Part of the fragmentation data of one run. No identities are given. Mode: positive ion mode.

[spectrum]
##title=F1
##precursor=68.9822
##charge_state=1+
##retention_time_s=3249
#m/z | Abundance
41.0381 | 0.235
42.0344 | 1.000

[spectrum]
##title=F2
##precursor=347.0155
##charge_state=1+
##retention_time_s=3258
#m/z | Abundance
45.0448 | 0.807
113.1067 | 1.000
168.0345 | 0.278
169.0366 | 0.233
169.9840 | 0.156
171.0533 | 0.380
181.0058 | 0.299
185.0352 | 0.208
187.0521 | 0.425
197.0363 | 0.667
213.0290 | 0.268
215.0467 | 0.361
229.9946 | 0.228
241.0256 | 0.200
257.0196 | 0.235
285.0130 | 0.637
303.0301 | 0.734
347.0192 | 0.335

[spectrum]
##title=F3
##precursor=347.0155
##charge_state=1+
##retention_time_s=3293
#m/z | Abundance
45.0348 | 0.307
45.0439 | 0.262
113.1071 | 0.927
115.1197 | 0.406
141.1025 | 0.281
153.0094 | 0.365
173.9843 | 0.273
182.9542 | 0.217
187.0515 | 0.706
195.0220 | 0.272
197.0395 | 0.686
200.0143 | 0.307
215.0447 | 0.387
232.0577 | 0.202
257.0200 | 0.194
285.0174 | 0.920
303.0244 | 1.000
347.0185 | 0.260

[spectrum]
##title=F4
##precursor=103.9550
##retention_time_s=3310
#m/z | Abundance
45.0332 | 0.883
45.0969 | 0.124
45.5745 | 0.055
60.0822 | 1.000

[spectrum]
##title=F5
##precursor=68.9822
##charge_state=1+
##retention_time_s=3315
#m/z | Abundance
42.0339 | 1.000
42.1247 | 0.281

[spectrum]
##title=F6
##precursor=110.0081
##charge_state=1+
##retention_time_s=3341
#m/z | Abundance
68.9813 | 1.000
69.0140 | 0.025
93.0423 | 0.145
110.0081 | 0.226

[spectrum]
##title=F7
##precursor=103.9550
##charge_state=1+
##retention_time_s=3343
#m/z | Abundance
45.0320 | 0.209
60.0813 | 0.161
72.0811 | 1.000
77.0130 | 0.106

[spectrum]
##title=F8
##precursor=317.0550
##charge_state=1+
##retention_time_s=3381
#m/z | Abundance
45.0438 | 0.032
56.0491 | 0.038
73.0476 | 0.065
102.0580 | 0.045
107.0878 | 0.065
183.0705 | 0.089
213.0444 | 0.341
243.0587 | 0.130
258.0414 | 0.083
271.0480 | 0.870
271.9305 | 0.019
272.0523 | 0.094
299.0436 | 0.346
317.0538 | 1.000

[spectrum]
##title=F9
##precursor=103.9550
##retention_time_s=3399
#m/z | Abundance
60.0798 | 1.000

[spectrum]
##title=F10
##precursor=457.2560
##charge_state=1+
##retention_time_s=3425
#m/z | Abundance
59.0605 | 0.749
133.0838 | 0.596
185.1487 | 0.348
222.9099 | 0.916
260.1618 | 0.233
266.1483 | 0.449
296.2889 | 0.271
327.7136 | 0.178
327.8925 | 0.486
389.9763 | 0.091
390.9218 | 0.071
413.2899 | 0.291
413.8066 | 0.435
422.7331 | 1.000
422.8137 | 0.039
439.8085 | 0.407

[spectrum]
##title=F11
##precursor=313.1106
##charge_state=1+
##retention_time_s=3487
#m/z | Abundance
83.0832 | 0.051
115.0757 | 0.062
121.0639 | 0.028
123.0508 | 0.061
124.0824 | 0.024
138.0518 | 0.038
158.0906 | 0.142
181.0840 | 0.054
182.0395 | 0.091
183.0625 | 0.076
230.1384 | 0.032
238.0763 | 0.054
251.1104 | 0.057
252.1239 | 0.025
255.1033 | 0.192
271.1649 | 0.024
272.1488 | 0.017
313.1085 | 1.000

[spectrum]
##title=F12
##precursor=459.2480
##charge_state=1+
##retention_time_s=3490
#m/z | Abundance
45.0458 | 1.000
59.0593 | 0.047
90.0624 | 0.061
91.0372 | 0.031
99.0426 | 0.049
100.1106 | 0.068
119.0835 | 0.209
121.0494 | 0.051
123.0427 | 0.046
133.0844 | 0.067
186.1524 | 0.036
195.0935 | 0.146
196.1620 | 0.067
217.1187 | 0.093
301.1668 | 0.084
372.9820 | 0.040
374.0313 | 0.080
459.2487 | 0.055

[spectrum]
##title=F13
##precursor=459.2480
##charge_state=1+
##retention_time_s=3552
#m/z | Abundance
45.0447 | 1.000
85.0622 | 0.027
89.0594 | 0.150
119.0841 | 0.123
133.0870 | 0.060
242.1713 | 0.059
361.0218 | 0.191
362.0161 | 0.058
400.3083 | 0.028
402.0387 | 0.026
424.1480 | 0.029
442.7951 | 0.036

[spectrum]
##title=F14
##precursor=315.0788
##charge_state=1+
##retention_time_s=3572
#m/z | Abundance
136.0607 | 0.006
137.1024 | 0.073
154.0109 | 0.015
163.0678 | 0.088
182.0424 | 0.108
237.1103 | 0.081
252.0956 | 0.015
257.0742 | 0.028
258.0616 | 0.038
271.0876 | 0.041
280.1817 | 0.014
281.0838 | 0.027
299.1407 | 0.038
315.0831 | 1.000

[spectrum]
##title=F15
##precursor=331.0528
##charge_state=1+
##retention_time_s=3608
#m/z | Abundance
116.0710 | 1.000
116.1152 | 0.047
207.0455 | 0.973
207.1098 | 0.035
216.9429 | 0.085
225.0586 | 0.423
241.1483 | 0.193
269.0419 | 0.189
274.1344 | 0.555
312.3176 | 0.254
331.0575 | 0.540

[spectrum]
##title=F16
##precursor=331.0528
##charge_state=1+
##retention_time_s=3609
#m/z | Abundance
69.0678 | 0.302
88.0763 | 0.236
89.0766 | 0.311
127.1153 | 0.133
161.1298 | 0.122
287.0593 | 0.328
324.2041 | 0.094
331.0493 | 1.000

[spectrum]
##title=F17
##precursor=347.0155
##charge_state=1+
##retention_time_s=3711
#m/z | Abundance
113.1071 | 1.000
141.1002 | 0.186
169.0053 | 0.172
169.0388 | 0.134
171.0569 | 0.114
187.0063 | 0.171
187.0515 | 0.830
195.0212 | 0.123
197.0359 | 0.417
214.0487 | 0.107
215.0465 | 0.948
257.0237 | 0.157
259.0353 | 0.626
285.0174 | 0.449
301.0128 | 0.094
303.0285 | 0.678
304.0340 | 0.107
347.0156 | 0.401

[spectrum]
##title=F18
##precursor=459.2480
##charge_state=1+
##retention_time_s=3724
#m/z | Abundance
45.0452 | 1.000
109.0980 | 0.035
133.0850 | 0.094
136.0784 | 0.024
170.9254 | 0.122
214.9179 | 0.035
215.1790 | 0.119
235.1762 | 0.055
247.1691 | 0.031
266.8177 | 0.074
271.1110 | 0.052
311.2911 | 0.084
344.7933 | 0.043
344.8762 | 0.178
347.1838 | 0.055
415.2059 | 0.093
441.7982 | 0.034
442.2812 | 0.133

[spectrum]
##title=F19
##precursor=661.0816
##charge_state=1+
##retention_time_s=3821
#m/z | Abundance
70.0635 | 0.008
175.1330 | 0.030
214.9148 | 0.060
312.7366 | 0.017
344.8746 | 0.062
461.2836 | 0.035
470.0405 | 0.042
479.1364 | 0.011
503.3942 | 0.007
528.0421 | 0.018
528.7842 | 0.008
561.7261 | 0.025
583.4008 | 0.038
587.0345 | 0.037
637.4337 | 0.032
661.0822 | 1.000

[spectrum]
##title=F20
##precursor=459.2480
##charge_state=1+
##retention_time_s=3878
#m/z | Abundance
45.0450 | 1.000
89.0607 | 0.127
133.0843 | 0.170
331.2234 | 0.025
370.8281 | 0.023
415.2005 | 0.071
418.8669 | 0.056

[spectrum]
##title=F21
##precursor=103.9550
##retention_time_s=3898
#m/z | Abundance
58.0635 | 0.306
59.0731 | 1.000
60.0822 | 0.397
71.9536 | 0.230

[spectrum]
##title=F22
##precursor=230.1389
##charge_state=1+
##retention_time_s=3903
#m/z | Abundance
42.0336 | 0.073
55.0527 | 0.092
58.0677 | 0.076
84.9587 | 0.199
95.0828 | 0.082
124.0872 | 0.195
134.0240 | 0.128
148.0869 | 0.297
149.0959 | 0.007
150.0977 | 0.047
156.0665 | 0.038
156.8857 | 0.101
230.1375 | 1.000

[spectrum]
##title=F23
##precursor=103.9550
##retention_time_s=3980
#m/z | Abundance
43.0417 | 0.847
45.0347 | 0.498
58.9519 | 0.085
60.0812 | 1.000
77.0115 | 0.233

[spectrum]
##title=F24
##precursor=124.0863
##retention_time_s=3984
#m/z | Abundance
42.0343 | 0.567
66.0348 | 0.261
81.0572 | 0.042
83.0599 | 0.924
107.0576 | 0.034
124.0886 | 1.000

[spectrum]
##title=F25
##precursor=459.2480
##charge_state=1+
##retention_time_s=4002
#m/z | Abundance
45.0447 | 1.000
69.0336 | 0.079
74.0962 | 0.027
119.0839 | 0.127
135.0777 | 0.112
241.2237 | 0.030
257.8657 | 0.024
281.1353 | 0.021
439.9673 | 0.078

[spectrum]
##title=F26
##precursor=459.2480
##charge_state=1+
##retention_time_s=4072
#m/z | Abundance
45.0454 | 1.000
45.0713 | 0.023
129.0449 | 0.053
133.0632 | 0.147
139.0151 | 0.032
211.0909 | 0.028
219.1626 | 0.044
307.1106 | 0.047
390.8441 | 0.062
413.9494 | 0.106
415.2169 | 0.065
459.2465 | 0.055

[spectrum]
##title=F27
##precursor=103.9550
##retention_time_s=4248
#m/z | Abundance
58.2465 | 0.063
60.0807 | 1.000
60.1083 | 0.028

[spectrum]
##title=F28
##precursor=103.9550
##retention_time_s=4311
#m/z | Abundance
47.0351 | 0.052
58.0653 | 0.269
59.0728 | 1.000
60.0795 | 0.447

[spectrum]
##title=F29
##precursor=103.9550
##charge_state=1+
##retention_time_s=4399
#m/z | Abundance
45.0337 | 1.000
58.0665 | 0.517
60.0817 | 0.255
73.0729 | 0.102

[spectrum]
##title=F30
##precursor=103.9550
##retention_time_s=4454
#m/z | Abundance
44.0505 | 0.446
58.0654 | 0.792
60.0810 | 1.000
62.9283 | 0.218

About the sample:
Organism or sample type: Homo sapiens
MS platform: 6545 Q-TOF LC/MS
Study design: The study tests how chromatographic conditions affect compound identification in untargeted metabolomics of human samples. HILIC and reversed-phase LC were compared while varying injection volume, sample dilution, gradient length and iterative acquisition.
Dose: 12 uL injection
Data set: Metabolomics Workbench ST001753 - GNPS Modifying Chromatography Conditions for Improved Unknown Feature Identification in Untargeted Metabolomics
